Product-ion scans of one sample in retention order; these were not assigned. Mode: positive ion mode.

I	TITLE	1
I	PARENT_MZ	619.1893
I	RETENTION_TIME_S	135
#ProductMz	RelativeIntensity
119.0488	11
147.0439	92
148.0482	8
215.0721	7
233.0812	15
245.0813	8
257.0804	9
275.0921	32
276.0973	5
299.0921	9
359.1128	6
377.1255	11
395.1352	19
421.1296	10
541.1727	100
542.1750	21
//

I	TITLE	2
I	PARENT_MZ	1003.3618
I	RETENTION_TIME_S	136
#ProductMz	RelativeIntensity
119.0496	4
147.0441	68
148.0472	7
215.0713	4
233.0803	7
245.0807	9
257.0791	8
275.0911	22
299.0922	5
359.1142	7
377.1262	9
395.1350	15
421.1277	9
541.1729	100
542.1758	24
//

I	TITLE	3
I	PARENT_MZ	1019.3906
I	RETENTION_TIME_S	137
#ProductMz	RelativeIntensity
135.0806	16
143.0905	16
147.0440	89
183.1140	20
203.0685	11
245.0839	21
257.0808	14
261.0717	14
261.1476	13
275.0862	39
279.1598	29
313.1020	12
329.1046	15
377.1186	37
395.1348	15
421.1301	13
541.1684	100
542.1773	42
//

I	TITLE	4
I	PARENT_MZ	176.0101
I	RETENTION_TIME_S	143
#ProductMz	RelativeIntensity
86.0012	7
86.9930	11
95.0097	100
96.0045	13
104.0149	20
109.9830	7
116.0066	34
125.0117	11
146.0066	17
//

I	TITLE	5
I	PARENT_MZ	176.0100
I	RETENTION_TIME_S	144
#ProductMz	RelativeIntensity
76.9996	8
77.9767	5
78.0185	9
78.9848	5
86.0029	44
86.9924	8
95.0098	100
95.9646	7
95.9989	14
104.0144	73
107.0003	10
116.0061	51
116.0703	6
125.0113	28
146.0097	14
//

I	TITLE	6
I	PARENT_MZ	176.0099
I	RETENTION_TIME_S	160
#ProductMz	RelativeIntensity
86.0034	25
87.9972	7
95.0088	100
96.0068	15
97.0058	5
104.0145	51
116.0047	25
125.0108	11
146.0054	6
//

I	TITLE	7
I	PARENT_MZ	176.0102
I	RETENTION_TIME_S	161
#ProductMz	RelativeIntensity
76.9977	8
86.0024	41
95.0085	100
96.0013	5
104.0155	36
107.0006	13
109.0267	5
116.0070	21
125.0138	4
146.0057	6
//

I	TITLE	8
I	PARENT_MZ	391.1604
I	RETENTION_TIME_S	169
#ProductMz	RelativeIntensity
79.0209	34
103.0528	5
105.0727	5
107.0490	100
123.0433	100
124.0465	10
133.0633	19
134.0687	5
146.0979	4
149.0592	20
347.1492	6
//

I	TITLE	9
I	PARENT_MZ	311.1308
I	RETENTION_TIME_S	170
#ProductMz	RelativeIntensity
105.0343	11
107.0488	100
108.0530	14
123.0437	6
135.0383	6
145.0340	4
//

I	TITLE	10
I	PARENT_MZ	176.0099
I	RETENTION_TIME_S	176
#ProductMz	RelativeIntensity
76.9965	4
77.9883	5
86.0038	54
87.9974	9
95.0088	100
95.9970	9
97.9805	5
103.9757	7
104.0137	41
105.0128	4
107.0003	4
116.0051	21
116.1332	7
117.0024	5
117.9977	5
125.0123	11
146.0059	15
//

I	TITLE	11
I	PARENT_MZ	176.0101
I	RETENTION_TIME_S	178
#ProductMz	RelativeIntensity
69.9859	8
76.9975	6
86.0035	61
86.9932	11
87.8841	5
87.9308	6
95.0093	100
96.0003	33
97.0008	7
99.0054	14
104.0142	78
109.9896	11
116.0067	7
117.0551	7
118.9954	7
125.0111	28
129.0069	5
146.0060	16
//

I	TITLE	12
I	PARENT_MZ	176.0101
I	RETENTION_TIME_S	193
#ProductMz	RelativeIntensity
85.9716	5
86.0040	41
86.9955	15
94.9888	9
95.0098	100
95.9988	12
96.0511	4
104.0145	45
107.0002	7
113.0186	6
116.0062	26
117.0051	4
125.0119	16
146.0077	8
//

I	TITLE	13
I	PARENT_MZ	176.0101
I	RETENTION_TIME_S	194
#ProductMz	RelativeIntensity
77.0070	6
78.0140	6
86.0058	18
86.0890	5
91.9768	7
95.0092	100
96.0009	11
99.0067	5
104.0138	21
105.0130	18
107.0030	7
116.0055	33
117.0006	7
125.0107	50
125.9303	7
146.0112	15
//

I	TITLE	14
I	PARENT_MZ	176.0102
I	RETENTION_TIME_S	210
#ProductMz	RelativeIntensity
76.9998	28
77.9898	8
86.0027	44
86.0751	11
86.9937	12
94.9778	8
95.0084	100
96.0009	10
103.9772	17
104.0137	69
107.0005	21
109.9888	9
116.0073	91
116.9965	12
125.0122	26
128.0154	8
137.0002	7
146.0081	20
//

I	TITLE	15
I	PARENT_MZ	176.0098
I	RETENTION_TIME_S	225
#ProductMz	RelativeIntensity
76.9984	7
77.9925	21
86.0017	15
86.9917	19
87.9930	6
88.8849	5
95.0086	100
95.1254	7
95.9959	6
104.0126	88
116.0066	49
125.0085	19
140.8480	5
146.0037	6
//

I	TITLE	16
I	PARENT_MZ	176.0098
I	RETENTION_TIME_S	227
#ProductMz	RelativeIntensity
76.9973	36
77.9845	8
86.0006	19
86.9895	14
95.0078	76
95.0943	5
95.9982	27
97.0028	7
104.0127	100
108.1177	8
116.0056	22
125.0106	17
137.0015	6
146.0062	8
//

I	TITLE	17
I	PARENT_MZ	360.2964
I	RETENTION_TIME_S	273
#ProductMz	RelativeIntensity
79.0206	100
81.0708	4
97.0633	7
114.0875	5
139.1489	6
149.1281	8
153.1265	5
170.1589	5
226.2256	4
240.2324	6
247.2480	6
265.2527	14
282.2823	65
283.2836	7
//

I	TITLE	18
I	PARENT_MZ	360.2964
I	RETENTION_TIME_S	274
#ProductMz	RelativeIntensity
79.0201	100
80.0261	7
83.0844	16
95.0851	6
97.1016	6
100.0756	7
109.0987	10
135.1162	5
139.1127	8
156.1362	5
177.1627	6
198.1861	5
204.0895	5
247.2469	5
248.2511	5
265.2529	6
282.2777	49
//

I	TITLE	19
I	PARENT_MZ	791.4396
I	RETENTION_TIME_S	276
#ProductMz	RelativeIntensity
147.0435	90
148.0469	6
287.0943	11
483.3389	5
495.3471	6
507.3472	21
525.3592	43
526.3692	15
549.3619	11
579.3700	5
591.3657	8
609.3832	9
627.4007	10
628.3950	5
645.3948	22
646.4022	8
671.3988	13
791.4398	100
//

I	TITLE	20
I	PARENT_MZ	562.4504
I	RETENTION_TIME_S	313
#ProductMz	RelativeIntensity
282.3180	100
283.3212	16
298.3108	11
450.3962	6
562.4506	32
//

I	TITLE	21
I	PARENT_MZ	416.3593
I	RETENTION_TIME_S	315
#ProductMz	RelativeIntensity
79.0208	100
80.0267	5
95.0841	9
100.0757	6
109.1007	5
114.0889	8
125.0984	5
128.1049	4
142.1163	8
149.1307	7
163.1476	4
184.1698	7
195.1724	4
254.2479	4
303.3064	11
321.3142	20
338.3412	69
339.3452	24
//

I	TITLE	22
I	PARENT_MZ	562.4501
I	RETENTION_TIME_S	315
#ProductMz	RelativeIntensity
266.2812	4
282.2831	6
282.3152	100
283.2926	5
283.3210	15
298.3105	19
322.3006	7
//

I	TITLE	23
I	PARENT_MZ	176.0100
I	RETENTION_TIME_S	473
#ProductMz	RelativeIntensity
86.0031	27
86.9939	7
95.0088	100
96.0056	10
104.0141	44
116.0056	38
125.0100	14
146.0075	9
//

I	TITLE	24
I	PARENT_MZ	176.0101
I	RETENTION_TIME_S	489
#ProductMz	RelativeIntensity
76.9986	8
86.0008	16
86.9976	5
88.0028	4
95.0095	100
95.0668	5
96.0036	9
104.0159	36
107.0006	7
116.0049	28
117.0078	10
125.0077	15
146.0081	12
//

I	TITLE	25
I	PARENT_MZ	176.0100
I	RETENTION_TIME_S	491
#ProductMz	RelativeIntensity
76.9991	7
85.9665	6
86.0043	69
87.0020	8
87.9306	5
94.0712	5
95.0086	100
95.9987	13
97.0016	7
99.0095	8
103.0998	7
104.0147	91
105.0107	17
116.0077	25
125.0094	6
146.0087	13
//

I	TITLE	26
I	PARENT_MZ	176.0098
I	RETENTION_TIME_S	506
#ProductMz	RelativeIntensity
86.0021	27
86.0800	6
86.9876	10
87.9990	7
94.9297	8
95.0086	100
97.0028	5
104.0136	42
108.0100	5
108.9976	5
116.0034	15
125.0047	10
138.9755	8
146.0077	7
//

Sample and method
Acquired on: Maxis II HD Bruker q-TOF
Run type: standard
Data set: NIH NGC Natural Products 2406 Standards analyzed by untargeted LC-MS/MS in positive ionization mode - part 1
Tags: Natural Products, NIH, Standards, Spectral libraries, Pure compounds
Accession: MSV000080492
